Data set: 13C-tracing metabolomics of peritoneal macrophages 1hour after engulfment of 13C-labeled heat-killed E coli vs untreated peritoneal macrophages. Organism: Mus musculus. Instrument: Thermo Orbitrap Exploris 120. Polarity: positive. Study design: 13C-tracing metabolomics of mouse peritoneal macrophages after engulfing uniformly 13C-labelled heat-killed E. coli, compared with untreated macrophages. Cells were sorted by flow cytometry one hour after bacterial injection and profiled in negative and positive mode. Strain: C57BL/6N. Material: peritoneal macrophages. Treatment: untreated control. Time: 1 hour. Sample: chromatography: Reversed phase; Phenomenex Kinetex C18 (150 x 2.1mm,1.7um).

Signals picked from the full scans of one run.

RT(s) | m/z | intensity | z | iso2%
185 | 793.559 | 2.1e5 | - | -
185 | 719.170 | 1.8e5 | 1 | -
185 | 856.584 | 1.7e5 | 1 | -
185 | 770.568 | 1.6e5 | - | -
185 | 742.539 | 1.4e5 | 1 | -
185 | 840.590 | 1.4e5 | - | -
185 | 828.552 | 1.4e5 | 1 | -
185 | 814.574 | 1.3e5 | 1 | -
185 | 83.838 | 1.2e5 | - | -
185 | 741.525 | 1.2e5 | - | -
185 | 814.536 | 1.2e5 | 1 | -
185 | 798.542 | 1.1e5 | 1 | -
185 | 858.600 | 1.1e5 | 1 | -
185 | 788.560 | 1.0e5 | - | -
185 | 89.843 | 9.1e4 | - | -
185 | 687.443 | 8.7e4 | - | -
185 | 84.062 | 8.3e4 | - | -
185 | 708.544 | 7.4e4 | - | -
185 | 778.537 | 7.3e4 | - | -
185 | 822.600 | 6.6e4 | - | -
185 | 90.067 | 5.9e4 | - | -
185 | 851.559 | 5.6e4 | - | -
185 | 86.729 | 5.4e4 | - | -
185 | 764.558 | 5.4e4 | - | -
185 | 763.597 | 5.4e4 | - | -
185 | 755.574 | 5.1e4 | - | -
185 | 202.078 | 1.2e6 | - | -
185 | 750.544 | 1.0e6 | 1 | -
185 | 714.214 | 4.7e5 | 1 | 40
185 | 744.555 | 4.6e5 | - | -
185 | 726.539 | 1.6e5 | - | -
185 | 482.361 | 1.0e5 | - | -
185 | 822.523 | 6.7e4 | - | -
185 | 587.413 | 6.5e4 | - | -
185 | 486.844 | 5.4e4 | - | -
185 | 582.458 | 5.8e4 | - | -
186 | 111.092 | 5.1e5 | - | -
186 | 110.522 | 1.0e5 | - | -
186 | 721.167 | 8.2e4 | - | -
186 | 110.071 | 8.8e5 | - | -
186 | 101.071 | 5.5e5 | - | -
186 | 726.541 | 1.1e5 | - | -
186 | 543.387 | 6.9e4 | - | -
187 | 464.831 | 6.6e4 | - | -
187 | 791.563 | 5.3e4 | - | -
187 | 353.299 | 4.9e4 | - | -
187 | 499.361 | 7.5e4 | - | -
187 | 546.488 | 1.7e5 | 1 | -
187 | 192.124 | 1.5e5 | - | -
187 | 179.129 | 1.0e5 | - | -
187 | 110.522 | 1.0e5 | - | -
187 | 455.334 | 6.3e4 | - | -
188 | 114.103 | 1.5e5 | - | -
188 | 125.107 | 1.4e5 | - | -
188 | 103.087 | 1.2e5 | - | -
188 | 129.102 | 6.1e4 | - | -
188 | 86.060 | 5.9e4 | - | -
188 | 139.098 | 5.8e4 | - | -
188 | 74.060 | 2.0e5 | - | -
188 | 97.076 | 9.4e5 | - | -
188 | 113.108 | 2.5e5 | - | -
188 | 70.065 | 2.0e5 | - | -
188 | 101.108 | 1.6e5 | - | -
188 | 137.082 | 9.0e4 | - | -
188 | 526.026 | 7.6e4 | 3 | -
188 | 127.087 | 6.8e4 | - | -
188 | 780.023 | 6.2e4 | 2 | -
188 | 108.056 | 5.9e4 | - | -
188 | 527.678 | 5.8e4 | - | -
188 | 117.066 | 5.3e4 | - | -
188 | 152.082 | 5.0e4 | - | -
188 | 127.123 | 4.9e4 | - | -
188 | 124.087 | 1.2e6 | - | -
188 | 128.118 | 1.2e6 | 1 | -
188 | 110.071 | 1.0e6 | 1 | -
188 | 126.103 | 9.8e5 | 1 | -
188 | 99.056 | 9.8e5 | - | -
188 | 113.071 | 8.9e5 | - | -
188 | 111.092 | 8.0e5 | 1 | -
188 | 101.071 | 7.1e5 | - | -
188 | 112.087 | 5.8e5 | - | -
188 | 153.113 | 5.8e5 | - | -
188 | 101.035 | 4.0e5 | - | -
188 | 122.071 | 4.0e5 | - | -
188 | 99.092 | 3.3e5 | - | -
188 | 151.098 | 3.1e5 | - | -
188 | 140.082 | 2.9e5 | - | -
188 | 167.129 | 2.9e5 | - | -
188 | 155.129 | 2.5e5 | - | -
188 | 165.113 | 2.4e5 | - | -
188 | 129.066 | 2.0e5 | - | -
188 | 131.082 | 1.9e5 | - | -
188 | 95.061 | 1.9e5 | - | -
188 | 115.050 | 1.8e5 | - | -
188 | 98.072 | 1.4e5 | - | -
188 | 72.081 | 1.3e5 | - | -
188 | 109.076 | 1.2e5 | - | -
188 | 76.039 | 8.7e4 | - | -
188 | 119.082 | 8.3e4 | - | -
189 | 90.977 | 9.8e5 | - | -
189 | 758.010 | 8.4e4 | 2 | -
189 | 511.351 | 6.0e4 | 3 | -
189 | 513.002 | 5.5e4 | 3 | -
190 | 110.522 | 9.6e4 | - | -
190 | 733.520 | 1.3e5 | 2 | -
190 | 498.662 | 6.4e4 | - | -
190 | 735.996 | 1.7e5 | 2 | -
190 | 738.474 | 7.1e4 | 2 | -
191 | 99.056 | 1.1e6 | - | -
191 | 124.087 | 1.1e6 | - | -
191 | 96.068 | 1.1e5 | - | -
191 | 735.525 | 6.3e4 | - | -
191 | 176.106 | 5.6e4 | - | -
191 | 385.178 | 3.2e5 | - | -
191 | 713.983 | 2.4e5 | 2 | -
191 | 716.461 | 1.1e5 | 2 | -
191 | 153.113 | 4.9e5 | - | -
191 | 711.505 | 1.9e5 | 2 | -
191 | 161.082 | 1.9e5 | - | -
191 | 179.093 | 1.0e5 | - | -
191 | 200.093 | 6.6e4 | - | -
191 | 188.093 | 5.9e4 | - | -
192 | 689.492 | 2.5e5 | 2 | -
192 | 686.542 | 1.3e5 | 1 | -
192 | 691.497 | 8.0e4 | 1 | -
192 | 794.509 | 5.0e4 | - | -
192 | 691.970 | 3.0e5 | 2 | -
192 | 694.448 | 1.3e5 | 2 | -
192 | 471.366 | 1.1e5 | 1 | -
192 | 726.541 | 9.2e4 | - | -
193 | 90.977 | 1.0e6 | - | -
193 | 628.195 | 4.4e5 | 1 | 35
193 | 576.466 | 5.7e4 | - | -
193 | 633.151 | 4.6e5 | 1 | 30
193 | 669.957 | 3.9e5 | 2 | -
193 | 667.479 | 2.9e5 | 2 | -
193 | 642.515 | 1.6e5 | 1 | -
193 | 647.471 | 1.1e5 | 1 | -
193 | 656.227 | 6.2e4 | 1 | -
193 | 532.412 | 5.7e4 | - | -
193 | 371.101 | 5.4e4 | - | -
193 | 553.390 | 5.2e5 | 1 | -
193 | 672.435 | 1.8e5 | 2 | -
194 | 598.489 | 2.5e5 | 1 | -
194 | 110.522 | 1.2e5 | - | -
194 | 647.944 | 5.5e5 | 2 | -
194 | 645.466 | 3.9e5 | 2 | -
194 | 650.422 | 2.4e5 | 2 | -
194 | 603.445 | 1.7e5 | 1 | -
194 | 87.092 | 1.2e6 | - | -
194 | 110.071 | 1.0e6 | - | -
194 | 97.076 | 8.4e5 | - | -
194 | 113.071 | 8.1e5 | - | -
194 | 101.071 | 7.6e5 | - | -
194 | 111.092 | 7.0e5 | - | -
194 | 111.522 | 8.1e4 | - | -
195 | 625.931 | 6.4e5 | 2 | -
195 | 628.408 | 2.8e5 | 2 | -
195 | 623.453 | 4.7e5 | 2 | -
195 | 554.463 | 2.5e5 | 1 | -
195 | 559.418 | 2.2e5 | 1 | -
195 | 327.093 | 1.0e5 | - | -
195 | 350.109 | 6.1e4 | - | -
195 | 832.664 | 8.3e4 | - | -
195 | 750.586 | 5.2e4 | - | -
196 | 603.918 | 8.4e5 | 2 | -
196 | 112.087 | 6.3e5 | - | -
196 | 601.440 | 5.9e5 | 2 | -
196 | 163.098 | 3.4e5 | - | -
196 | 151.098 | 2.9e5 | - | -
196 | 167.129 | 2.8e5 | - | -
196 | 165.113 | 2.4e5 | - | -
196 | 149.082 | 2.3e5 | - | -
196 | 152.118 | 1.5e5 | - | -
196 | 192.124 | 1.2e5 | - | -
196 | 150.103 | 9.8e4 | - | -
196 | 606.395 | 3.5e5 | 2 | -
196 | 515.392 | 3.3e5 | 1 | -
196 | 510.437 | 2.5e5 | 1 | -
196 | 453.166 | 9.0e4 | 1 | -
196 | 99.056 | 1.1e6 | - | -
196 | 385.178 | 4.0e5 | 1 | -
196 | 140.082 | 3.0e5 | - | -
196 | 142.134 | 9.0e4 | - | -
196 | 129.102 | 5.8e4 | - | -
196 | 86.060 | 5.1e4 | - | -
197 | 101.035 | 5.6e5 | - | -
197 | 74.060 | 2.2e5 | - | -
197 | 579.427 | 6.6e5 | 2 | -
197 | 471.366 | 4.6e5 | 1 | -
197 | 466.410 | 1.8e5 | 1 | -
197 | 115.050 | 1.7e5 | - | -
197 | 581.904 | 9.3e5 | 2 | -
197 | 584.382 | 4.3e5 | 2 | -
197 | 166.134 | 7.6e4 | - | -
197 | 210.171 | 6.0e4 | - | -
198 | 427.339 | 4.5e5 | 1 | -
198 | 422.384 | 1.6e5 | 1 | -
198 | 110.522 | 8.7e4 | - | -
198 | 167.093 | 6.8e4 | - | -
198 | 559.891 | 9.3e5 | 2 | -
198 | 557.414 | 6.6e5 | 2 | -
198 | 562.369 | 4.8e5 | 2 | -
198 | 127.106 | 6.8e4 | - | -
199 | 383.313 | 3.5e5 | 1 | -
199 | 378.358 | 1.1e5 | - | -
199 | 535.400 | 5.6e5 | 2 | -
199 | 540.356 | 4.4e5 | 2 | -
199 | 810.682 | 5.4e4 | - | -
199 | 537.878 | 9.1e5 | 2 | -
200 | 161.082 | 1.7e5 | - | -
200 | 113.108 | 2.0e5 | - | -
200 | 70.065 | 1.7e5 | - | -
200 | 111.522 | 8.0e4 | - | -
200 | 124.087 | 1.2e6 | - | -
200 | 110.071 | 1.1e6 | 1 | -
200 | 515.413 | 1.1e6 | - | -
200 | 515.865 | 9.2e5 | 2 | -
200 | 97.076 | 8.8e5 | 1 | -
200 | 111.092 | 7.9e5 | - | -
200 | 101.071 | 7.6e5 | - | -
200 | 153.113 | 6.6e5 | 1 | -
200 | 513.387 | 5.3e5 | 2 | -
200 | 533.443 | 4.1e5 | - | -
200 | 518.343 | 3.7e5 | 2 | -
200 | 155.129 | 2.3e5 | - | -
200 | 531.408 | 1.7e5 | - | -
200 | 115.050 | 1.6e5 | - | -
200 | 554.372 | 1.6e5 | - | -
200 | 156.077 | 5.6e4 | - | -
201 | 540.394 | 1.6e5 | - | -
201 | 82.053 | 8.8e4 | - | -
201 | 135.079 | 6.8e4 | - | -
201 | 160.074 | 6.7e4 | - | -
201 | 121.064 | 6.6e4 | - | -
201 | 553.369 | 4.4e5 | - | -
201 | 111.522 | 7.7e4 | - | -
201 | 539.402 | 5.4e5 | - | -
201 | 539.391 | 3.9e5 | - | -
201 | 496.330 | 3.5e5 | 2 | -
202 | 90.977 | 1.2e6 | - | -
202 | 493.852 | 6.6e5 | 2 | -
202 | 491.374 | 3.7e5 | 2 | -
202 | 516.416 | 3.4e5 | 1 | -
202 | 136.087 | 3.0e5 | - | -
202 | 161.082 | 2.0e5 | - | -
202 | 175.098 | 1.3e5 | - | -
203 | 471.839 | 4.2e5 | 2 | -
203 | 469.361 | 1.5e5 | 2 | -
203 | 920.689 | 5.3e4 | - | -
203 | 202.078 | 1.2e6 | - | -
203 | 474.316 | 2.1e5 | 2 | -
203 | 110.522 | 1.1e5 | - | -
203 | 605.383 | 5.9e4 | - | -
203 | 532.440 | 1.2e6 | - | -
203 | 284.295 | 7.1e5 | 1 | -
203 | 560.471 | 2.2e5 | 1 | -
203 | 534.447 | 6.9e4 | - | -
204 | 111.092 | 1.1e6 | - | -
204 | 101.071 | 9.5e5 | - | -
204 | 112.087 | 8.9e5 | - | -
204 | 153.113 | 8.4e5 | - | -
204 | 101.035 | 5.9e5 | - | -
204 | 163.098 | 5.2e5 | 1 | -
204 | 122.071 | 5.2e5 | - | -
204 | 99.092 | 4.9e5 | - | -
204 | 151.098 | 4.7e5 | - | -
204 | 140.082 | 4.4e5 | - | -
204 | 167.129 | 4.4e5 | - | -
204 | 138.103 | 4.1e5 | - | -
204 | 113.108 | 3.7e5 | - | -
204 | 95.061 | 2.9e5 | - | -
204 | 107.061 | 2.6e5 | - | -
204 | 161.082 | 2.5e5 | - | -
204 | 149.082 | 2.4e5 | - | -
204 | 169.145 | 2.4e5 | - | -
204 | 129.066 | 2.2e5 | - | -
204 | 152.118 | 2.2e5 | - | -
204 | 96.068 | 2.1e5 | - | -
204 | 194.140 | 2.0e5 | - | -
204 | 192.124 | 2.0e5 | - | -
204 | 177.113 | 1.6e5 | - | -
204 | 178.109 | 1.6e5 | - | -
204 | 109.076 | 1.5e5 | - | -
204 | 179.093 | 1.4e5 | - | -
204 | 180.124 | 1.4e5 | - | -
204 | 125.071 | 1.3e5 | - | -
204 | 190.109 | 1.1e5 | - | -
204 | 138.066 | 1.1e5 | - | -
204 | 148.087 | 9.9e4 | - | -
204 | 121.064 | 9.6e4 | - | -
204 | 167.093 | 8.7e4 | - | -
204 | 204.124 | 8.6e4 | - | -
204 | 170.093 | 8.3e4 | - | -
204 | 166.097 | 8.1e4 | - | -
204 | 130.134 | 7.6e4 | - | -
204 | 152.082 | 7.6e4 | - | -
204 | 176.093 | 7.0e4 | - | -
204 | 108.056 | 6.8e4 | - | -
204 | 174.090 | 6.6e4 | - | -
204 | 117.066 | 6.3e4 | - | -
204 | 169.108 | 5.7e4 | - | -
204 | 90.092 | 5.6e4 | - | -
204 | 156.150 | 5.4e4 | - | -
204 | 171.160 | 5.3e4 | - | -
204 | 181.108 | 4.9e4 | - | -
204 | 147.067 | 4.9e4 | - | -
204 | 449.825 | 1.4e5 | 2 | -
204 | 452.303 | 1.4e5 | 2 | -
204 | 876.663 | 7.5e4 | - | -
204 | 540.406 | 6.5e4 | - | -
204 | 310.310 | 1.3e5 | - | -
204 | 110.522 | 1.1e5 | - | -
205 | 123.079 | 4.8e5 | - | -
205 | 82.048 | 1.3e5 | - | -
205 | 832.636 | 9.6e4 | - | -
205 | 114.128 | 6.7e4 | - | -
205 | 110.522 | 8.9e4 | - | -
205 | 837.592 | 6.0e4 | - | -
206 | 165.113 | 3.8e5 | - | -
206 | 155.129 | 3.6e5 | - | -
206 | 131.082 | 2.3e5 | - | -
206 | 206.140 | 1.3e5 | - | -
206 | 103.087 | 1.2e5 | - | -
206 | 115.087 | 1.0e5 | - | -
206 | 129.122 | 9.4e4 | - | -
206 | 137.082 | 9.1e4 | - | -
206 | 154.117 | 7.4e4 | - | -
206 | 221.151 | 7.3e4 | - | -
206 | 139.098 | 7.1e4 | - | -
206 | 127.123 | 5.7e4 | - | -
206 | 231.135 | 5.0e4 | - | -
207 | 87.092 | 1.1e6 | - | -
207 | 99.056 | 6.1e5 | - | -
208 | 110.522 | 1.1e5 | - | -
208 | 744.585 | 1.1e5 | 1 | -
208 | 749.540 | 6.9e4 | - | -
208 | 151.098 | 4.4e5 | - | -
208 | 167.129 | 4.4e5 | - | -
208 | 155.129 | 3.4e5 | - | -
208 | 165.113 | 3.3e5 | - | -
208 | 169.145 | 2.4e5 | - | -
208 | 194.140 | 1.9e5 | - | -
208 | 179.129 | 1.7e5 | - | -
208 | 181.145 | 1.7e5 | - | -
208 | 150.103 | 1.6e5 | - | -
208 | 208.156 | 1.1e5 | - | -
208 | 166.134 | 9.8e4 | - | -
208 | 164.118 | 8.1e4 | - | -
208 | 220.156 | 6.9e4 | - | -
208 | 235.167 | 6.5e4 | - | -
208 | 169.108 | 6.3e4 | - | -
208 | 219.135 | 5.3e4 | - | -
208 | 115.123 | 5.1e4 | - | -
209 | 99.056 | 1.1e6 | - | -
209 | 112.087 | 1.1e6 | - | -
209 | 110.071 | 1.1e6 | - | -
209 | 101.071 | 8.8e5 | - | -
209 | 153.113 | 8.3e5 | - | -
209 | 99.092 | 6.8e5 | - | -
209 | 113.108 | 5.2e5 | - | -
209 | 138.103 | 5.2e5 | - | -
209 | 122.071 | 4.5e5 | - | -
209 | 140.118 | 4.4e5 | - | -
209 | 136.087 | 3.7e5 | - | -
209 | 125.107 | 3.6e5 | - | -
209 | 114.103 | 3.0e5 | - | -
209 | 70.065 | 3.0e5 | - | -
209 | 152.118 | 2.8e5 | - | -
209 | 149.082 | 2.7e5 | - | -
209 | 101.108 | 2.5e5 | - | -
209 | 109.076 | 2.2e5 | - | -
209 | 154.134 | 2.1e5 | - | -
209 | 95.061 | 2.1e5 | - | -
209 | 72.081 | 2.0e5 | - | -
209 | 98.072 | 2.0e5 | - | -
209 | 142.134 | 1.8e5 | - | -
209 | 103.087 | 1.5e5 | - | -
209 | 119.082 | 1.5e5 | - | -
209 | 196.156 | 1.4e5 | - | -
209 | 115.087 | 1.4e5 | - | -
209 | 137.082 | 1.4e5 | - | -
209 | 142.098 | 1.4e5 | - | -
209 | 139.098 | 1.2e5 | - | -
209 | 139.123 | 1.0e5 | - | -
209 | 127.087 | 9.6e4 | - | -
209 | 193.145 | 8.9e4 | - | -
209 | 129.102 | 8.7e4 | - | -
209 | 127.123 | 8.4e4 | - | -
209 | 144.113 | 7.7e4 | - | -
209 | 152.082 | 7.6e4 | - | -
209 | 183.160 | 7.5e4 | - | -
209 | 222.171 | 6.6e4 | - | -
209 | 123.092 | 6.5e4 | - | -
209 | 156.113 | 6.5e4 | - | -
209 | 134.071 | 6.1e4 | - | -
209 | 195.160 | 6.1e4 | - | -
209 | 171.160 | 5.9e4 | - | -
209 | 182.140 | 5.9e4 | - | -
209 | 700.557 | 1.0e5 | - | -
